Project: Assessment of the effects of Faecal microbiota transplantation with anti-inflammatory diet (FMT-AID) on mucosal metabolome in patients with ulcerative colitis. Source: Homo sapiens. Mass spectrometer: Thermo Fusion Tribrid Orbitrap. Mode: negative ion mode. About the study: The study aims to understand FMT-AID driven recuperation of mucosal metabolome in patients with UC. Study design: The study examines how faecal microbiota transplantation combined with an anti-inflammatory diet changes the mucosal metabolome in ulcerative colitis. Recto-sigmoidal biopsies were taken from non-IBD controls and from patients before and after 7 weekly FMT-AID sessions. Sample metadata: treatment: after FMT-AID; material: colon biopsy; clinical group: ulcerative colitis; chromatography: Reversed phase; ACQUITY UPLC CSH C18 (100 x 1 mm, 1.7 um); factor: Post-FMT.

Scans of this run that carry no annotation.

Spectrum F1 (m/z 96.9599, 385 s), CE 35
78.9588:26 79.9571:52 96.9598:100

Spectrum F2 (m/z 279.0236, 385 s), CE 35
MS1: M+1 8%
61.9880:5 107.0374:44 108.0452:6 150.0557:87 194.0456:100

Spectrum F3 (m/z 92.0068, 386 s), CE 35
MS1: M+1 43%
51.3873:100 51.7989:87 53.7764:87 54.1965:88 54.2904:83
75.3951:83 81.3819:96

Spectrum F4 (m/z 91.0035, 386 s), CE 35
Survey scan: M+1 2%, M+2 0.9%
52.0846:79 52.2154:91 62.7548:79 63.7999:74 68.2510:100
71.7566:94 76.8912:78 77.3577:89

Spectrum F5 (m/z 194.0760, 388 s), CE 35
107.0375:100 108.0452:8 150.0559:100

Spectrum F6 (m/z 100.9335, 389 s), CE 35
57.0344:88 67.0747:89 78.0278:89 83.9308:86 89.0820:90
100.9334:100

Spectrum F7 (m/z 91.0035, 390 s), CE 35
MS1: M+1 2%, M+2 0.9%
50.7244:85 53.8506:90 54.9919:84 57.0747:98 68.3073:85
72.3935:82 83.2617:100 85.1834:78 85.3618:86 86.7370:96
87.8965:76

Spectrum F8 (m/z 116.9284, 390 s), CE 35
73.0292:8 99.9255:100 116.9282:78

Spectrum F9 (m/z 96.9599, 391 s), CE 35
78.9587:25 79.9571:47 96.9598:100

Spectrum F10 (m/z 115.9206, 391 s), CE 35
72.0451:6 84.8977:8 99.9255:100 115.9205:62

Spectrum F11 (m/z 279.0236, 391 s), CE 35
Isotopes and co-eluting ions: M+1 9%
61.9880:5 107.0374:48 108.0452:5 150.0557:100 194.0456:96

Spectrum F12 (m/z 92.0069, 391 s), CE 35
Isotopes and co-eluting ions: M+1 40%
57.2631:82 57.4828:100 57.6225:92 63.6514:81 81.6574:96

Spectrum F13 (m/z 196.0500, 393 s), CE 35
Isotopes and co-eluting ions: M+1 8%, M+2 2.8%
107.0374:100 108.0408:57 108.0452:11 109.0414:15 109.0443:14
122.0244:10 124.0402:4 149.0117:5 150.0558:54 151.0591:44
152.0612:52 164.0354:3 196.0503:26

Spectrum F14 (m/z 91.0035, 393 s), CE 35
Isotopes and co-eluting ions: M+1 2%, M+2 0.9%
57.2139:100 66.9486:85 67.2138:90 82.0748:88 84.1433:84

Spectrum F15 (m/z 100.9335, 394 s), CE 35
82.8684:100

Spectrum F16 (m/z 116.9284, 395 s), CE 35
73.0292:8 99.9255:100 116.9282:92

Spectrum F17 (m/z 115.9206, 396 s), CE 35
56.9905:8 97.9309:10 99.9255:100 115.9204:69

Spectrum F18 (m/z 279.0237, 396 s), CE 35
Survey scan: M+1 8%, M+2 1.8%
61.9881:4 107.0374:48 108.0452:5 150.0557:100 194.0456:93

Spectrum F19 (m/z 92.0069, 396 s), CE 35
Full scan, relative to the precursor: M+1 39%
53.0171:85 53.7183:87 59.4726:100 61.1635:87

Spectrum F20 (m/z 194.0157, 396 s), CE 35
107.0375:99 108.0452:8 150.0559:100

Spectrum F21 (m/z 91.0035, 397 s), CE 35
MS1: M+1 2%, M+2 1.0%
50.8202:84 59.2540:86 61.5034:85 70.3582:92 79.9811:100

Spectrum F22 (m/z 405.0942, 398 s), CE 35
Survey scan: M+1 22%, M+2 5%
107.0373:16 150.0557:69 194.0456:100

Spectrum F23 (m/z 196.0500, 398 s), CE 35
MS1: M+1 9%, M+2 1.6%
107.0374:100 108.0408:55 108.0453:8 109.0373:4 109.0416:21
109.0445:12 109.0487:4 110.0493:3 149.0115:3 150.0558:51
151.0591:37 152.0611:47 196.0506:25

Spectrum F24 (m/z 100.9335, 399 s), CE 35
58.0636:46 62.0243:46 83.9306:61 90.9258:43 95.0384:42
96.1263:40 100.9334:100

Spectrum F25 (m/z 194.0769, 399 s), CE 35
107.0375:98 108.0452:8 150.0559:100

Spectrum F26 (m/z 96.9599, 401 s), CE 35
78.9587:27 79.9571:50 96.9598:100

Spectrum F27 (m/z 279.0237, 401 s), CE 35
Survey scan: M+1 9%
61.9881:4 107.0373:46 108.0450:3 150.0557:97 194.0456:100

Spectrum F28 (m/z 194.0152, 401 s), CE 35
107.0375:99 108.0452:8 150.0559:100

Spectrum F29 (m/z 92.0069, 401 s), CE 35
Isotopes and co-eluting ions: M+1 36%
50.4915:100 81.8921:87

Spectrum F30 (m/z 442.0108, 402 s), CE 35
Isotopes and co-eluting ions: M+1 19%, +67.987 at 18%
150.0559:17 153.9153:6 180.0671:7 194.0457:12 204.9281:6
207.7969:6 219.2444:6 339.0070:35 372.0415:10 382.9971:22
398.0199:33 442.0104:100

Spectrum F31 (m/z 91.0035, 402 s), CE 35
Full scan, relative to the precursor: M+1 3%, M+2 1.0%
50.6351:100 56.4574:92 58.4473:81 79.3056:84 85.6453:84

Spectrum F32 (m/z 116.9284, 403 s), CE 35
73.0291:9 99.9255:100 116.9282:80

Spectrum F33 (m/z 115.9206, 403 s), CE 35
74.0246:7 99.9255:100 115.9203:80

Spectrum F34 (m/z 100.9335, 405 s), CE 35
57.0344:43 62.0826:41 83.9307:55 100.9334:100

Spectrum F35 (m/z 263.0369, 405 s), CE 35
62.9638:67 78.9588:6 80.9744:59 101.0160:5 104.9287:7
107.0374:45 108.0407:34 108.0452:12 109.0485:6 113.9570:5
150.0559:58 151.0590:97 194.0457:33 195.0491:100 199.0374:75
219.0773:10 244.9983:9 260.0123:5

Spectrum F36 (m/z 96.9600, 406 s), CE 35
78.9587:24 79.9570:46 96.9598:100

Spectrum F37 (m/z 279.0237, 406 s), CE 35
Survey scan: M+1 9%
61.9881:5 107.0374:42 108.0451:5 150.0557:100 194.0456:95

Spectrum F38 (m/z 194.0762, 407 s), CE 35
107.0375:98 108.0452:8 150.0559:100

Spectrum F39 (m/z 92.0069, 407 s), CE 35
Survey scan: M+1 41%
64.5667:97 74.4599:100 85.6466:85 89.3587:95 89.6302:84

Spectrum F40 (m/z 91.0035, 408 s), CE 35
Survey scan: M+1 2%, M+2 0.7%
54.6291:94 55.3376:82 57.0865:93 59.1259:88 69.0105:89
77.4335:87 82.1278:100

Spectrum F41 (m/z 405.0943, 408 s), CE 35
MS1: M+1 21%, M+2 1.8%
107.0374:16 150.0557:77 194.0456:100

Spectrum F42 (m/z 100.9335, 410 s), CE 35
57.0305:33 57.0344:34 82.0192:33 82.0730:35 83.9307:43
90.9352:37 100.9334:100

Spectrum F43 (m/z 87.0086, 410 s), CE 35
63.2259:29 87.0085:100

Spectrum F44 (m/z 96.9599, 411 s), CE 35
78.9587:27 79.9571:51 96.9598:100

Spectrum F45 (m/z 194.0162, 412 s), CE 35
107.0375:99 108.0452:8 150.0559:100

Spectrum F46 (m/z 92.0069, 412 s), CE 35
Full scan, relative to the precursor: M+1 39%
50.8272:100 52.6930:99 54.1574:79 55.4524:74 55.9057:89
56.4174:83 59.8229:78 62.3432:71 70.3532:90 73.8087:79
74.8053:100

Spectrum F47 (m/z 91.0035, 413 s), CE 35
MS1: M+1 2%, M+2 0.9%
50.9717:100 52.6544:95

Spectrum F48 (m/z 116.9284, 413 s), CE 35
73.0292:8 99.9255:100 116.9282:86

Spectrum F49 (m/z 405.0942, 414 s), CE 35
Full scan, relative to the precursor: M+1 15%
107.0374:15 150.0557:73 194.0456:100

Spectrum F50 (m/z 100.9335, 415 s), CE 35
52.5226:53 53.3502:59 56.3761:65 56.5618:64 57.0343:100
58.5579:61 65.3885:60 97.4978:58

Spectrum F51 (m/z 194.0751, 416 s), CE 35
107.0374:97 108.0452:8 150.0558:100
